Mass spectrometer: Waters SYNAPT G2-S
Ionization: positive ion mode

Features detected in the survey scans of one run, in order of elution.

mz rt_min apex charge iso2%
274.874 13.21 1.2e3 - -
647.363 13.21 1.1e3 - -
614.810 13.21 1.1e3 - -
758.220 13.21 1.1e3 - -
234.894 13.21 9.9e2 - -
326.886 13.21 9.7e2 - -
759.219 13.21 9.4e2 - -
244.924 13.21 9.4e2 - -
669.379 13.21 9.2e2 2 -
761.568 13.21 9.1e2 - -
572.831 13.21 8.5e2 - -
190.912 13.21 7.9e2 - -
410.850 13.21 7.5e2 - -
259.915 13.21 7.3e2 - -
656.795 13.21 6.8e2 - -
370.868 13.21 6.1e2 - -
250.869 13.21 6.1e2 - -
260.898 13.21 5.9e2 - -
178.122 13.21 5.7e2 - -
264.843 13.21 5.1e2 - -
438.856 13.21 4.5e2 - -
702.942 13.21 4.4e2 - -
520.819 13.21 4.4e2 - -
395.889 13.21 3.7e2 - -
134.071 13.21 3.5e2 - -
650.847 13.29 2.8e3 - -
566.888 13.29 2.7e3 - -
786.822 13.29 2.7e3 - -
194.118 13.29 2.7e3 1 -
462.860 13.29 2.6e3 - -
514.874 13.29 2.6e3 - -
498.899 13.29 2.4e3 - -
734.810 13.29 2.4e3 - -
174.938 13.29 2.4e3 - -
144.983 13.29 2.1e3 - -
105.954 13.29 2.0e3 - -
666.821 13.29 1.6e3 - -
598.836 13.29 1.6e3 - -
352.896 13.29 1.6e3 - -
436.858 13.29 1.5e3 - -
310.913 13.29 1.5e3 - -
750.783 13.29 1.5e3 - -
530.847 13.29 1.5e3 - -
294.939 13.29 1.4e3 - -
776.788 13.29 1.4e3 - -
420.883 13.29 1.2e3 - -
146.981 13.29 1.1e3 - -
724.778 13.29 9.8e2 - -
371.162 13.29 9.6e2 - -
452.831 13.29 9.2e2 - -
507.299 13.29 9.0e2 - -
504.845 13.29 8.4e2 - -
331.209 13.29 8.3e2 - -
123.941 13.29 8.0e2 - -
107.967 13.29 7.7e2 - -
380.899 13.29 7.5e2 - -
529.315 13.29 6.9e2 - -
290.074 13.29 6.6e2 - -
636.903 13.29 5.9e2 - -
735.831 13.29 5.1e2 - -
479.850 13.29 4.4e2 - -
213.112 13.35 2.9e3 - -
148.087 13.35 2.4e3 - -
133.064 13.41 1.2e3 - -
184.885 13.49 2.3e3 - -
156.891 13.49 2.2e3 1 -
108.962 13.49 2.1e3 - -
122.965 13.49 1.6e3 - -
113.940 13.49 5.7e2 - -
127.956 13.49 5.3e2 - -
197.917 13.55 1.7e3 - -
241.884 13.55 1.5e3 - -
115.979 13.62 5.3e2 - -
111.969 13.68 1.3e3 - -
116.975 13.68 8.4e2 - -
160.965 13.68 5.5e2 - -
193.930 13.68 5.2e2 - -
246.862 13.68 4.1e2 - -
139.963 13.68 3.5e2 - -
263.898 13.68 3.2e2 - -
155.957 13.68 2.3e2 - -
124.956 13.76 1.0e3 - -
192.922 13.76 1.0e3 - -
258.887 13.76 6.2e2 - -
102.013 13.76 5.8e2 - -
149.957 13.76 5.7e2 - -
217.860 13.76 5.7e2 - -
293.855 13.76 5.2e2 - -
412.759 13.76 3.3e2 - -
146.954 13.76 2.7e2 - -
142.967 13.82 2.6e3 1 -
114.972 13.82 2.2e3 - -
262.857 13.82 2.0e3 - -
172.977 13.82 1.8e3 - -
275.888 13.82 1.1e3 - -
101.940 13.82 1.0e3 - -
234.863 13.82 9.5e2 - -
303.884 13.82 7.8e2 - -
127.979 13.82 5.5e2 - -
412.763 13.82 5.2e2 - -
228.884 13.82 4.4e2 - -
343.811 13.82 4.1e2 - -
162.938 13.82 3.4e2 - -
220.937 13.82 3.1e2 - -
311.836 13.82 3.0e2 - -
220.923 13.82 2.9e2 - -
124.976 13.82 2.8e2 - -
173.870 13.82 2.6e2 - -
205.417 13.82 2.5e2 - -
145.967 13.82 2.1e2 - -
140.990 13.82 1.9e2 - -
248.896 13.82 1.7e2 - -
115.966 13.87 1.9e3 - -
307.860 13.87 1.7e3 - -
197.911 13.87 1.0e3 - -
389.815 13.87 8.3e2 - -
135.992 13.87 7.7e2 - -
192.931 13.87 7.2e2 - -
219.898 13.87 6.7e2 - -
218.868 13.87 6.4e2 - -
240.392 13.87 6.0e2 - -
348.886 13.87 5.5e2 - -
234.943 13.87 5.2e2 - -
206.948 13.87 4.8e2 - -
185.893 13.87 4.8e2 - -
136.463 13.87 4.7e2 - -
145.930 13.87 4.6e2 - -
114.959 13.87 4.2e2 - -
322.889 13.87 4.1e2 - -
210.943 13.87 3.9e2 - -
226.394 13.87 3.7e2 - -
408.854 13.87 3.7e2 - -
295.834 13.87 3.6e2 - -
339.832 13.87 3.4e2 - -
140.971 13.87 3.0e2 - -
187.406 13.87 3.0e2 - -
180.426 13.87 3.0e2 - -
196.411 13.87 2.7e2 - -
226.910 13.87 2.6e2 - -
207.111 13.87 2.3e2 - -
169.956 13.87 2.2e2 - -
204.950 13.87 2.2e2 - -
138.958 13.87 2.1e2 - -
244.899 13.87 2.0e2 - -
367.892 13.87 1.7e2 - -
411.756 13.95 1.1e3 - -
193.949 13.95 5.7e2 - -
263.872 13.95 5.2e2 - -
453.785 13.95 3.9e2 - -
114.964 13.95 3.7e2 - -
189.946 13.95 3.7e2 - -
297.873 13.95 2.9e2 - -
414.272 13.95 2.8e2 - -
172.409 13.95 2.7e2 - -
142.930 13.95 2.4e2 - -
373.815 13.95 2.3e2 - -
207.934 13.95 2.3e2 - -
196.887 13.95 2.3e2 - -
277.889 13.95 2.2e2 - -
261.883 13.95 1.8e2 - -
193.917 14.01 1.0e3 - -
131.962 14.01 6.3e2 - -
251.909 14.01 6.1e2 - -
172.862 14.01 5.3e2 - -
210.933 14.01 3.3e2 - -
201.927 14.01 3.0e2 - -
233.876 14.01 2.6e2 - -
409.759 14.01 2.4e2 - -
116.928 14.01 2.3e2 - -
114.936 14.01 2.3e2 - -
220.113 14.01 2.3e2 - -
404.779 14.01 2.1e2 - -
189.867 14.01 1.4e2 - -
252.897 14.09 7.2e2 - -
250.954 14.09 5.0e2 - -
229.884 14.09 4.7e2 - -
280.870 14.09 3.8e2 - -
291.863 14.09 2.8e2 - -
311.936 14.09 2.3e2 - -
202.960 14.09 2.3e2 - -
189.936 14.09 2.1e2 - -
274.888 14.09 2.0e2 - -
180.918 14.09 2.0e2 - -
392.816 14.14 6.6e2 - -
169.908 14.14 4.8e2 - -
115.940 14.14 2.8e2 - -
361.826 14.14 2.7e2 - -
178.909 14.14 2.1e2 - -
185.883 14.22 2.4e2 - -
269.918 14.28 9.6e2 - -
369.831 14.28 3.0e2 - -
194.941 14.28 2.9e2 - -
128.951 14.28 2.9e2 - -
211.931 14.28 2.7e2 - -
471.788 14.28 2.3e2 - -
250.840 14.28 1.9e2 - -
247.893 14.34 1.1e3 - -
402.805 14.34 3.8e2 - -
396.798 14.34 2.8e2 - -
144.982 14.34 1.8e2 - -
297.834 14.34 1.7e2 - -
267.374 14.34 1.6e2 - -
135.946 14.34 1.5e2 - -
489.736 14.41 1.3e2 - -
216.934 14.47 2.9e2 - -
347.853 14.47 2.3e2 - -
259.911 14.47 1.5e2 - -
218.864 14.55 2.1e2 - -
341.030 14.55 1.9e2 - -
202.894 14.55 1.8e2 - -
261.912 14.68 1.4e2 - -
